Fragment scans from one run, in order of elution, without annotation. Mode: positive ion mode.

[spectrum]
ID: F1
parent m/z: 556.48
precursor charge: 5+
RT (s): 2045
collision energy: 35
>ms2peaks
[333.89, 9] [347.84, 10] [405.42, 14] [454.96, 29] [468.79, 14] [493.60, 15] [527.55, 11] [535.15, 6] [574.97, 18] [581.00, 65]
[595.46, 18] [596.56, 8] [597.46, 9] [618.71, 17] [624.56, 100] [625.25, 25] [638.34, 14] [642.71, 87] [651.50, 6] [657.73, 39]
[662.98, 6] [667.46, 30] [694.53, 13] [695.86, 55] [696.56, 25] [704.30, 7] [704.99, 10] [740.18, 12] [790.74, 23] [809.49, 20]
[810.56, 6] [870.79, 29] [871.78, 7] [908.57, 12] [936.00, 9] [936.77, 9]

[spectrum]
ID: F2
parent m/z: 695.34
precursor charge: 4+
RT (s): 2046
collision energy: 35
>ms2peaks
[454.79, 17] [455.42, 6] [520.48, 8] [580.58, 6] [581.23, 8] [595.43, 24] [596.49, 11] [597.38, 6] [624.64, 29] [631.18, 6]
[657.76, 8] [666.54, 6] [668.47, 6] [677.26, 7] [740.22, 21] [781.74, 6] [790.72, 46] [807.67, 18] [808.87, 6] [809.61, 22]
[810.58, 10] [856.83, 7] [861.85, 22] [862.73, 12] [870.71, 100] [871.64, 17] [881.73, 6] [884.54, 6] [908.59, 33] [909.58, 15]
[927.83, 7] [936.29, 64] [937.14, 16] [986.31, 6] [1007.75, 5] [1039.64, 8]

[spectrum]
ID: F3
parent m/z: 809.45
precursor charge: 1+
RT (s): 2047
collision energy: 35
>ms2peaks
[341.23, 4] [369.24, 38] [441.22, 22] [508.35, 4] [554.29, 4] [567.34, 11] [580.39, 18] [595.38, 48] [597.40, 6] [653.41, 5]
[666.68, 5] [677.48, 6] [678.50, 5] [693.64, 14] [694.60, 21] [696.58, 10] [710.39, 25] [711.49, 36] [721.55, 5] [737.51, 100]
[764.47, 8] [765.54, 7] [774.48, 5] [781.62, 20] [790.64, 7] [791.50, 18] [792.43, 23]

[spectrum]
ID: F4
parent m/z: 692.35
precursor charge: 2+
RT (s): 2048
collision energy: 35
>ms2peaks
[262.21, 15] [375.32, 15] [448.36, 10] [522.31, 43] [540.32, 12] [557.30, 18] [575.31, 17] [583.70, 30] [592.35, 68] [609.51, 43]
[648.40, 39] [649.37, 9] [655.58, 10] [656.39, 42] [657.40, 10] [659.33, 63] [660.10, 36] [669.42, 10] [673.41, 67] [674.50, 100]
[675.47, 24] [680.36, 50] [682.75, 18] [683.57, 9] [741.22, 13] [758.42, 16] [775.50, 9] [827.41, 73] [845.36, 10] [955.50, 19]
[1069.56, 27] [1105.50, 14] [1122.66, 13] [1166.68, 11] [1183.68, 27] [1237.64, 12]

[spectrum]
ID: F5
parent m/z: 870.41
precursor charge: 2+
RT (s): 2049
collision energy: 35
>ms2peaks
[617.31, 10] [630.96, 16] [636.57, 10] [704.46, 14] [715.45, 12] [732.22, 26] [740.13, 20] [781.77, 10] [797.84, 25] [798.64, 12]
[806.41, 15] [807.29, 33] [808.09, 16] [839.49, 12] [843.68, 10] [844.68, 17] [848.99, 12] [852.16, 13] [852.86, 100] [853.55, 98]
[861.25, 10] [862.05, 22] [975.35, 9] [1008.52, 30] [1009.54, 15] [1104.49, 14] [1123.58, 30] [1124.63, 17] [1260.69, 37] [1261.66, 21]
[1352.51, 16] [1353.58, 10] [1448.49, 24] [1449.65, 19] [1465.63, 39] [1466.65, 26]

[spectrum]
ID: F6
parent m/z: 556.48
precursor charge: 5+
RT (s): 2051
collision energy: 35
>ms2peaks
[333.88, 6] [347.94, 8] [405.27, 7] [455.01, 24] [468.78, 14] [494.00, 8] [522.18, 5] [527.89, 6] [535.02, 7] [547.06, 5]
[574.96, 10] [580.90, 45] [581.58, 11] [595.44, 16] [596.66, 7] [597.47, 8] [618.62, 11] [624.77, 100] [638.46, 7] [642.17, 9]
[642.82, 69] [657.36, 14] [658.00, 21] [667.55, 30] [694.49, 9] [695.88, 48] [696.58, 22] [704.63, 9] [740.19, 7] [790.80, 20]
[809.61, 11] [810.56, 6] [870.71, 21] [871.71, 9] [908.59, 8] [936.67, 8]

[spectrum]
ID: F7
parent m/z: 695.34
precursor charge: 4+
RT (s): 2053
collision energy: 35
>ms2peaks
[454.74, 17] [482.30, 8] [520.56, 8] [580.84, 22] [581.69, 12] [595.49, 15] [596.53, 17] [597.45, 14] [624.53, 31] [625.23, 8]
[657.78, 12] [668.06, 13] [677.38, 12] [739.85, 10] [740.59, 11] [790.68, 52] [806.72, 20] [807.71, 14] [809.43, 26] [810.58, 13]
[846.99, 42] [856.47, 10] [861.89, 20] [862.80, 11] [870.74, 100] [871.90, 37] [881.83, 9] [884.44, 64] [885.06, 35] [908.55, 35]
[909.63, 14] [927.26, 9] [936.09, 42] [936.81, 36] [986.26, 8] [1039.53, 9]

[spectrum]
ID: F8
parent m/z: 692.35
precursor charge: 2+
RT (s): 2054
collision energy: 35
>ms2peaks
[276.14, 6] [447.33, 8] [448.31, 15] [522.36, 12] [557.42, 8] [570.24, 7] [582.41, 9] [583.66, 14] [592.36, 20] [606.11, 9]
[609.41, 12] [629.45, 13] [630.34, 14] [631.41, 7] [647.61, 12] [648.45, 35] [649.46, 16] [655.56, 12] [656.43, 50] [657.40, 14]
[659.35, 60] [660.10, 29] [665.73, 6] [673.42, 82] [674.45, 100] [675.51, 25] [680.51, 18] [682.77, 22] [758.29, 6] [827.59, 18]
[846.97, 6] [884.66, 7] [955.53, 6] [1069.83, 6] [1122.50, 6] [1183.80, 8]

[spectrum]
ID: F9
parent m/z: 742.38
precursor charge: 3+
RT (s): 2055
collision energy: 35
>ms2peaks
[417.37, 47] [530.34, 46] [545.11, 17] [560.79, 31] [589.51, 18] [618.01, 17] [677.58, 62] [678.46, 17] [697.74, 29] [702.21, 21]
[710.91, 82] [711.75, 18] [715.41, 18] [722.88, 18] [724.13, 37] [725.33, 70] [730.92, 100] [733.28, 19] [766.53, 37] [774.76, 20]
[779.49, 20] [805.43, 44] [839.79, 19] [848.45, 49] [878.58, 28] [896.23, 35] [897.18, 18] [904.87, 45] [934.62, 27] [962.12, 27]
[991.49, 31] [1024.74, 45] [1033.49, 42] [1088.42, 24] [1105.51, 20] [1120.69, 48]

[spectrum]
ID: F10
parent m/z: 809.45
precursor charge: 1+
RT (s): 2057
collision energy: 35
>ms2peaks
[326.07, 6] [369.39, 41] [423.21, 6] [441.31, 18] [508.24, 4] [554.47, 6] [566.78, 5] [567.49, 10] [580.27, 19] [595.46, 45]
[597.30, 6] [666.54, 8] [677.44, 6] [693.62, 10] [694.59, 18] [696.47, 9] [710.52, 27] [711.56, 35] [721.58, 7] [737.52, 100]
[764.46, 11] [765.53, 8] [773.20, 4] [774.33, 7] [781.50, 31] [790.35, 10] [791.30, 32] [792.46, 24] [794.16, 4]

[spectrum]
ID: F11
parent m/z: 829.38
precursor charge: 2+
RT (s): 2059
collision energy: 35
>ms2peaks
[310.21, 15] [386.08, 5] [439.26, 7] [496.25, 27] [514.35, 8] [515.20, 11] [609.40, 16] [611.16, 6] [627.53, 11] [628.28, 23]
[737.42, 26] [774.49, 9] [775.29, 21] [811.94, 45] [820.42, 100] [848.47, 5] [866.50, 57] [903.43, 10] [904.32, 10] [1013.54, 68]
[1014.57, 6] [1031.52, 5] [1126.67, 30] [1144.74, 14] [1145.55, 29] [1162.46, 9] [1202.46, 9] [1219.45, 5] [1255.63, 14] [1330.61, 29]
[1331.50, 12] [1348.56, 12] [1415.69, 16] [1493.79, 7] [1494.61, 6] [1511.59, 9]

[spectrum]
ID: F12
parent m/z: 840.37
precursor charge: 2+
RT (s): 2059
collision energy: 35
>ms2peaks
[310.19, 12] [537.12, 5] [628.00, 6] [676.90, 6] [719.44, 5] [737.48, 9] [758.56, 11] [759.53, 4] [767.54, 47] [776.43, 5]
[786.31, 7] [813.83, 5] [822.67, 100] [823.59, 38] [831.34, 42] [832.02, 56] [888.53, 6] [926.46, 10] [1035.57, 11] [1126.61, 6]
[1148.64, 5] [1167.61, 5] [1353.03, 15] [1353.68, 47] [1354.70, 9] [1370.76, 9] [1516.70, 13] [1534.77, 8]

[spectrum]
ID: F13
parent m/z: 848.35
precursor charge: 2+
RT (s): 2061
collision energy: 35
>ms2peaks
[685.18, 5] [766.81, 9] [775.10, 7] [775.76, 33] [784.36, 4] [785.20, 4] [794.28, 12] [829.97, 8] [830.80, 100] [831.54, 19]
[838.81, 5] [839.62, 11]

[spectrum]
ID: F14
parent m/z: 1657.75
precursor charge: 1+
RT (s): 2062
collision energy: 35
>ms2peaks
[1145.48, 5] [1622.95, 5] [1623.92, 6] [1639.71, 36] [1640.82, 100]

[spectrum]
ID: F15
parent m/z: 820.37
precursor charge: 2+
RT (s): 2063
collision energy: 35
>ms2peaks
[310.16, 53] [496.30, 48] [514.28, 44] [515.18, 20] [609.39, 38] [627.35, 63] [628.28, 31] [720.42, 36] [737.48, 49] [738.53, 22]
[774.38, 57] [775.32, 43] [802.43, 29] [803.33, 44] [804.16, 16] [811.81, 61] [866.50, 54] [903.50, 68] [904.48, 33] [1013.71, 72]
[1014.67, 33] [1031.39, 57] [1032.42, 39] [1126.64, 47] [1127.68, 31] [1144.51, 52] [1145.50, 50] [1201.51, 19] [1202.52, 18] [1255.61, 43]
[1330.65, 100] [1331.61, 91] [1332.65, 24] [1415.70, 24] [1493.70, 26] [1494.73, 33]

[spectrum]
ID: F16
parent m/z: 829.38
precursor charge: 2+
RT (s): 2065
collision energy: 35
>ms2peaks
[310.23, 18] [386.10, 6] [496.31, 30] [514.31, 9] [515.16, 15] [609.39, 20] [611.21, 6] [627.43, 10] [628.20, 26] [720.50, 6]
[737.50, 30] [774.47, 11] [775.27, 23] [811.53, 20] [812.14, 32] [820.53, 100] [848.49, 6] [866.44, 58] [903.48, 13] [904.26, 11]
[1013.55, 79] [1031.54, 6] [1126.61, 33] [1144.71, 12] [1145.52, 36] [1162.67, 7] [1201.78, 6] [1202.50, 8] [1255.68, 16] [1330.66, 32]
[1331.54, 12] [1348.46, 12] [1415.65, 17] [1493.67, 8] [1494.54, 8] [1511.62, 11]

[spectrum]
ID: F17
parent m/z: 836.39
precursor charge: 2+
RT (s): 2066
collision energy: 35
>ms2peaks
[310.22, 21] [424.21, 11] [439.25, 7] [496.35, 38] [528.33, 8] [529.27, 12] [609.43, 26] [625.23, 8] [641.54, 13] [642.24, 33]
[715.36, 9] [720.47, 7] [737.43, 34] [788.59, 10] [789.35, 21] [817.50, 7] [818.37, 21] [819.05, 48] [827.46, 100] [866.49, 60]
[917.52, 13] [918.32, 10] [1013.59, 82] [1045.64, 7] [1126.65, 37] [1158.57, 10] [1159.59, 37] [1176.59, 8] [1216.62, 8] [1255.69, 20]
[1344.60, 31] [1345.62, 10] [1362.53, 12] [1429.70, 26] [1507.75, 8] [1525.69, 9]

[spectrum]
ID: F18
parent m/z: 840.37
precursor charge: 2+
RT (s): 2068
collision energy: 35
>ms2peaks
[310.18, 12] [537.23, 7] [676.73, 6] [719.31, 7] [737.45, 9] [758.31, 7] [759.23, 8] [767.52, 50] [775.39, 5] [776.31, 7]
[777.33, 4] [786.24, 10] [821.90, 15] [822.76, 100] [823.57, 39] [830.87, 10] [831.77, 98] [888.52, 6] [925.51, 4] [926.40, 10]
[1035.62, 10] [1126.59, 7] [1148.58, 6] [1167.53, 4] [1352.76, 8] [1353.64, 50] [1354.65, 9] [1370.69, 11] [1516.72, 13] [1534.71, 8]

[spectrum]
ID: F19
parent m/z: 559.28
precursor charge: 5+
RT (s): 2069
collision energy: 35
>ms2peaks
[347.76, 7] [405.37, 12] [454.75, 16] [455.40, 9] [472.27, 17] [497.01, 16] [521.45, 8] [525.81, 8] [527.59, 8] [535.16, 8]
[541.36, 12] [542.35, 9] [579.88, 7] [585.69, 56] [595.38, 15] [596.66, 9] [597.46, 9] [623.41, 7] [629.27, 100] [630.08, 33]
[641.56, 10] [646.28, 85] [662.03, 17] [662.65, 23] [670.61, 11] [671.27, 19] [694.55, 15] [700.41, 25] [701.10, 40] [704.38, 6]
[790.73, 16] [809.48, 21] [877.53, 13] [878.30, 13] [908.54, 8] [943.39, 11]

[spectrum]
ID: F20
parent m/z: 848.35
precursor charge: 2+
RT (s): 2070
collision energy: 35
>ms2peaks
[766.75, 6] [775.38, 11] [776.00, 21] [793.87, 4] [794.62, 6] [821.72, 5] [829.83, 10] [830.76, 100] [831.59, 17] [838.84, 13]
[839.68, 13]

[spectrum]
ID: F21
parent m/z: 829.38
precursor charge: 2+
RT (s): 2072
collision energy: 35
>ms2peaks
[310.19, 15] [496.27, 24] [514.21, 8] [515.14, 15] [609.36, 17] [611.15, 5] [627.51, 10] [628.29, 26] [720.37, 6] [737.47, 28]
[774.40, 10] [775.20, 22] [811.43, 15] [812.05, 40] [820.48, 100] [866.50, 56] [903.53, 13] [904.47, 8] [1013.54, 78] [1031.45, 6]
[1032.41, 5] [1126.68, 31] [1127.69, 5] [1144.64, 14] [1145.52, 36] [1162.49, 9] [1202.34, 10] [1219.53, 6] [1255.64, 16] [1330.67, 32]
[1331.57, 13] [1348.50, 12] [1415.78, 16] [1493.60, 7] [1494.49, 7] [1511.63, 11]

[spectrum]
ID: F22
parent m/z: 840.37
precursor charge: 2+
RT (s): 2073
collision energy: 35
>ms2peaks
[310.16, 6] [737.34, 5] [758.60, 5] [767.44, 12] [768.18, 12] [786.62, 4] [822.44, 23] [823.27, 54] [824.16, 12] [831.94, 100]
[926.52, 6] [1353.68, 20] [1354.76, 13] [1370.59, 5] [1516.71, 6]

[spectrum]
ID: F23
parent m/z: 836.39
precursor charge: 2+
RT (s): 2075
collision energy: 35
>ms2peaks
[310.12, 22] [421.37, 7] [424.09, 11] [439.29, 8] [496.38, 34] [528.54, 10] [529.36, 11] [609.40, 22] [641.46, 10] [642.20, 24]
[737.61, 29] [788.64, 8] [789.41, 28] [806.19, 8] [807.46, 10] [813.71, 8] [817.52, 25] [818.75, 61] [819.66, 11] [827.41, 100]
[866.43, 53] [917.50, 11] [918.43, 8] [1013.57, 69] [1126.68, 29] [1158.57, 10] [1159.60, 32] [1176.54, 9] [1216.50, 9] [1255.62, 14]
[1344.60, 29] [1345.58, 11] [1362.72, 10] [1429.72, 22] [1507.65, 8] [1525.72, 9]

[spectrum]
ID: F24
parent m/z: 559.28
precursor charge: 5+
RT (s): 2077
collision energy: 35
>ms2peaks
[405.21, 7] [455.05, 22] [472.25, 10] [496.79, 9] [497.50, 7] [515.40, 7] [521.15, 8] [527.59, 12] [534.94, 18] [539.05, 6]
[541.28, 25] [542.35, 18] [550.07, 7] [585.68, 45] [595.42, 16] [597.50, 8] [623.18, 9] [629.35, 100] [630.19, 11] [641.67, 7]
[645.93, 36] [646.55, 28] [662.23, 29] [662.89, 15] [670.88, 24] [694.50, 14] [700.70, 53] [701.55, 7] [704.68, 6] [740.25, 9]
[790.74, 13] [809.50, 17] [877.70, 18] [878.71, 6] [908.61, 7] [943.16, 8]

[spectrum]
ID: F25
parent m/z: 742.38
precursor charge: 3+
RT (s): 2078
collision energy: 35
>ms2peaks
[417.23, 14] [538.49, 13] [579.77, 20] [609.53, 16] [611.93, 23] [622.86, 17] [631.75, 17] [632.52, 22] [659.50, 13] [668.64, 13]
[692.42, 17] [696.27, 24] [697.31, 19] [702.99, 12] [703.89, 13] [705.72, 20] [706.50, 18] [710.04, 15] [711.04, 24] [713.52, 17]
[714.55, 20] [723.69, 67] [724.45, 100] [725.42, 38] [727.83, 33] [730.86, 27] [732.39, 29] [733.04, 16] [792.36, 15] [834.84, 13]
[839.84, 20] [878.70, 22] [896.45, 25] [962.01, 20] [985.94, 16] [1033.15, 12]

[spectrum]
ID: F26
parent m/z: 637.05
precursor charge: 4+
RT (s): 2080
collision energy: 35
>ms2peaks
[373.14, 17] [444.13, 17] [556.21, 5] [563.86, 6] [568.28, 13] [569.88, 26] [573.19, 9] [618.96, 29] [624.05, 39] [628.30, 9]
[646.73, 5] [652.61, 87] [683.67, 11] [689.66, 32] [695.65, 100] [713.28, 6] [719.35, 30] [757.34, 21]

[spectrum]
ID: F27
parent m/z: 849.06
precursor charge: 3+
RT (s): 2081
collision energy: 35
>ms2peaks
[373.14, 12] [444.15, 10] [568.55, 14] [648.42, 8] [661.59, 6] [719.37, 7] [730.00, 13] [730.63, 6] [757.42, 20] [775.80, 5]
[776.57, 4] [803.63, 16] [804.27, 6] [806.50, 6] [830.89, 14] [831.68, 27] [837.59, 88] [839.36, 5] [840.12, 6] [927.50, 26]
[928.23, 22] [969.87, 5] [977.72, 8] [978.35, 100] [979.25, 11] [1022.69, 4] [1033.47, 7] [1034.28, 10] [1042.87, 62] [1043.73, 8]
[1078.15, 19] [1078.96, 13] [1126.53, 5] [1135.05, 17] [1135.80, 27] [1392.57, 4]

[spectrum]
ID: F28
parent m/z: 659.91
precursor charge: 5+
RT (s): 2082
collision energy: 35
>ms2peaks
[245.10, 9] [354.87, 15] [421.11, 16] [424.89, 9] [434.87, 9] [443.45, 29] [460.38, 10] [543.53, 8] [574.36, 14] [596.87, 13]
[599.66, 9] [616.39, 100] [617.58, 11] [624.35, 8] [625.42, 17] [628.91, 9] [629.95, 12] [640.31, 11] [641.42, 34] [642.39, 67]
[643.50, 30] [647.68, 13] [650.46, 28] [691.28, 14] [692.04, 12] [696.57, 8] [702.80, 10] [746.01, 15] [757.75, 30] [760.42, 13]
[767.06, 11] [782.07, 10] [800.24, 10] [800.86, 11] [807.61, 11] [906.83, 10]

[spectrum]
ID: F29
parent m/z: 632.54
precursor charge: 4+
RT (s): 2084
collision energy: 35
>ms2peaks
[276.34, 20] [324.89, 12] [373.28, 20] [390.41, 16] [423.20, 11] [447.38, 13] [554.71, 10] [563.99, 14] [569.79, 22] [571.49, 11]
[587.39, 14] [588.39, 11] [589.40, 30] [596.52, 15] [597.47, 21] [602.22, 20] [604.25, 24] [610.35, 11] [611.39, 12] [613.49, 11]
[614.41, 42] [615.39, 70] [616.50, 40] [617.88, 25] [618.85, 36] [619.54, 11] [623.23, 27] [623.86, 18] [646.28, 11] [652.44, 43]
[683.52, 28] [689.46, 33] [695.46, 100] [713.22, 17] [719.04, 23] [741.57, 10]

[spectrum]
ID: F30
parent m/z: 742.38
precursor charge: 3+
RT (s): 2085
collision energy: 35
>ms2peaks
[417.44, 45] [435.43, 31] [530.47, 61] [560.93, 39] [605.18, 23] [617.93, 46] [646.50, 34] [674.38, 34] [677.61, 51] [681.90, 28]
[696.28, 25] [702.09, 45] [710.37, 31] [710.98, 81] [711.73, 38] [714.48, 30] [720.73, 40] [723.90, 29] [724.53, 98] [725.46, 47]
[730.98, 80] [766.63, 59] [805.41, 85] [839.95, 53] [848.53, 48] [878.61, 39] [896.43, 52] [904.95, 40] [991.62, 40] [997.71, 22]
[1033.18, 100] [1048.71, 26] [1049.47, 25] [1105.67, 23] [1120.65, 42] [1217.54, 27]

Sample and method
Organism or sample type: Homo sapiens
MS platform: Thermo LTQ XL
Preparation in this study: Sweat pooled, frozen, lyophilized; SDS-PAGE in 2 gels (175 ug peptides or 2 ug protein), slices excised, in-gel digested, reversed-phase nanoLC-MS/MS (Easy-Spray PepMap) on LTQ XL.
Fraction: gel slice C
Material: sweat
Method: gel loaded with 2ug_Protein
Treatment: exercise on treadmill
This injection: chromatography: Reversed phase; Easy-Spray PepMap 50µm x 150µm, 100Å, 2µm
Project: The in-gel proteomic characterization of exercise-induced sweat - (part III)
Accession: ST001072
